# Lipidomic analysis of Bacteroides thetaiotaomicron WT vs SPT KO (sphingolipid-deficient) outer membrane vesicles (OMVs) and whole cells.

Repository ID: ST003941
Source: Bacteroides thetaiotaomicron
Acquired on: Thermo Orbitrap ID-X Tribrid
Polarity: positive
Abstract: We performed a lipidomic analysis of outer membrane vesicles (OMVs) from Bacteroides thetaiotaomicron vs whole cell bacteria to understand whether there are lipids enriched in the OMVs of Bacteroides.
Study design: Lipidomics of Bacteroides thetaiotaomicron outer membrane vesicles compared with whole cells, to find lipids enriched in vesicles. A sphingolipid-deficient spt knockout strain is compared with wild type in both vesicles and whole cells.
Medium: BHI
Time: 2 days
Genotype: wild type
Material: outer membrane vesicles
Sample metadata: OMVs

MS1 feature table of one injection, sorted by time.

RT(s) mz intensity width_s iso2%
545 824.661 7.0e4 3 -
546 554.463 5.4e4 6 -
546 262.923 5.0e4 38 -
546 794.651 2.3e5 3 13
547 721.558 6.3e4 3 -
547 615.496 9.5e4 4 -
549 344.876 8.3e4 6 -
549 432.895 7.2e4 36 -
549 577.567 1.3e5 4 -
549 468.867 3.1e5 4 -
549 442.867 2.3e5 5 -
549 298.894 2.2e5 3 -
549 420.912 1.5e5 3 -
549 530.838 1.4e5 4 -
549 458.348 1.0e5 4 -
549 1019.872 8.5e4 3 -
550 482.883 2.0e5 4 -
550 440.894 1.9e5 3 -
550 406.896 1.8e5 215 -
550 596.609 1.7e5 3 -
550 638.656 1.7e5 2 -
550 526.432 1.2e5 3 -
550 561.405 1.1e5 3 -
550 569.775 1.1e5 3 -
550 532.810 1.0e5 4 -
550 983.876 9.4e4 3 -
550 428.852 3.0e5 5 -
550 270.921 2.9e5 300 -
550 309.327 2.5e5 2 -
550 414.895 1.7e5 14 -
550 366.882 1.6e5 3 -
550 474.884 1.5e5 48 -
550 436.851 1.2e5 4 -
550 471.842 1.1e5 4 -
550 488.899 1.1e5 3 -
550 374.880 1.0e5 24 -
550 484.856 1.0e5 9 -
550 237.164 6.2e4 4 -
551 281.295 2.3e5 2 -
551 649.519 2.2e5 3 -
551 663.534 1.4e5 3 -
551 610.625 1.3e5 3 -
551 598.824 1.3e5 3 -
551 464.823 1.2e5 3 -
551 504.838 1.1e5 27 -
551 350.903 7.5e4 3 -
551 572.825 9.0e4 2 -
551 794.651 1.8e5 2 -
551 470.840 1.0e5 138 -
552 577.480 7.0e4 2 -
552 299.258 7.4e4 2 -
552 327.289 5.4e4 3 -
553 589.530 2.4e5 3 -
553 1121.966 1.6e5 2 36
553 1078.974 8.7e4 2 -
553 549.482 5.5e4 2 -
554 562.520 1.0e5 5 -
556 1228.013 2.9e5 3 37
556 577.567 1.8e5 3 -
556 1210.951 1.5e5 3 35
556 1253.943 6.3e4 2 -
556 607.391 6.1e4 4 -
556 694.496 5.5e4 3 -
556 701.410 2.7e5 3 -
556 1342.927 2.2e5 2 52
556 1103.744 1.6e5 4 23
556 1249.996 1.4e5 3 39
556 1347.883 1.2e5 2 54
556 599.549 5.4e4 2 -
559 925.271 1.5e5 2 52
559 924.270 1.4e5 2 -
559 551.444 6.9e4 3 -
559 529.462 1.6e5 3 -
560 613.564 2.2e5 9 9
561 686.593 1.1e5 4 -
561 788.617 5.3e4 3 -
562 612.433 1.7e5 17 -
562 595.406 8.3e4 17 -
562 577.396 6.6e4 15 -
562 609.422 5.6e4 16 -
562 1035.696 5.4e4 16 -
563 637.636 1.2e5 5 -
563 860.610 5.3e4 19 -
564 704.617 5.2e4 2 -
565 612.556 7.0e4 4 -
566 617.512 1.8e5 5 -
568 600.556 7.7e4 4 -
568 605.512 2.9e5 3 8
571 469.329 5.8e4 22 -
571 537.395 5.0e4 23 -
572 659.399 1.2e5 13 -
572 620.387 6.4e4 5 -
572 654.443 7.7e4 15 -
572 633.362 5.8e4 16 -
572 774.254 1.1e5 2 39
572 643.528 9.4e4 5 -
573 859.606 9.0e4 18 -
574 864.267 6.9e4 2 61
575 417.870 5.4e4 35 -
575 448.885 5.1e4 2 -
575 538.828 1.2e5 2 -
575 510.855 1.1e5 5 -
575 434.869 8.6e4 3 -
575 552.843 6.3e4 15 -
575 612.841 5.7e4 3 -
575 348.881 5.6e4 55 -
576 1146.049 1.8e5 3 -
576 352.925 1.7e5 4 -
576 380.897 1.4e5 3 -
576 485.857 9.4e4 3 -
576 572.825 8.8e4 5 -
576 638.657 8.5e4 2 -
576 250.178 8.4e4 2 -
576 688.770 8.1e4 4 -
576 447.347 7.7e4 5 -
576 660.794 6.9e4 3 -
576 502.855 6.2e4 4 -
576 676.783 5.5e4 3 -
576 256.906 2.8e5 302 -
576 677.550 2.4e5 2 -
576 309.327 1.4e5 3 -
576 1256.044 1.2e5 3 -
576 634.795 8.2e4 4 -
576 556.835 7.1e4 3 -
576 532.811 7.0e4 5 -
576 1012.910 6.7e4 3 -
576 230.906 6.6e4 3 -
576 506.811 5.6e4 12 -
576 502.374 5.6e4 3 -
576 666.813 5.4e4 4 -
576 642.787 5.4e4 5 -
576 624.640 1.3e5 3 -
576 1011.907 5.5e4 3 -
576 414.322 5.1e4 3 -
577 334.865 9.4e4 108 -
577 640.813 7.6e4 5 -
577 444.841 5.5e4 3 -
579 623.368 5.1e4 3 -
580 717.387 1.9e5 3 -
580 1119.722 5.2e4 3 -
580 1120.725 5.9e4 2 -
581 619.527 3.2e5 5 9
581 579.535 9.1e4 3 -
581 614.572 6.1e4 5 -
581 570.437 5.4e4 41 -
583 473.433 6.0e4 3 -
583 971.768 5.8e4 33 -
584 719.580 2.5e5 4 12
587 998.289 1.3e5 3 81
588 629.596 2.2e5 3 10
588 624.236 6.3e4 2 -
589 732.648 9.7e4 3 -
589 922.771 7.6e4 5 -
589 927.726 6.2e4 3 -
590 645.543 5.1e4 4 -
590 621.629 1.8e5 3 -
591 643.612 6.6e4 3 -
591 549.464 1.2e5 3 -
596 487.449 5.0e4 4 -
598 416.868 5.5e4 82 -
599 749.449 1.1e5 15 -
599 632.406 7.4e4 15 -
600 631.404 1.7e5 14 -
600 609.422 6.1e4 15 -
600 679.683 5.5e4 2 -
600 750.451 6.7e4 13 -
601 673.538 7.5e4 2 -
601 668.583 7.4e4 3 -
601 716.653 5.8e4 3 -
602 661.538 7.2e4 3 -
602 656.582 9.9e4 3 -
602 849.272 9.1e4 2 24
602 848.272 8.1e4 3 -
603 938.286 7.1e4 2 69
604 607.566 1.4e5 2 -
604 642.603 1.2e5 4 -
607 682.598 5.3e4 3 -
608 501.464 1.0e5 6 -
608 760.679 4.9e4 3 -
609 534.326 1.0e5 2 -
609 647.381 7.0e4 14 -
609 1067.645 6.6e4 2 -
611 1072.308 1.2e5 2 108
611 584.561 5.4e4 3 -
612 589.517 5.4e4 3 -
612 672.627 6.2e4 3 -
613 635.645 6.4e4 4 -
614 505.498 9.7e4 3 -
614 522.524 5.9e4 3 -
615 527.480 1.4e5 3 -
619 515.480 1.3e5 4 -
619 493.498 6.1e4 5 -
620 553.496 7.9e4 4 -
620 548.540 5.1e4 3 -
621 698.255 8.5e4 3 42
622 649.661 2.7e5 4 13
622 671.643 9.7e4 3 -
623 749.548 9.2e4 3 -
623 744.593 6.8e4 3 -
623 684.614 5.3e4 9 -
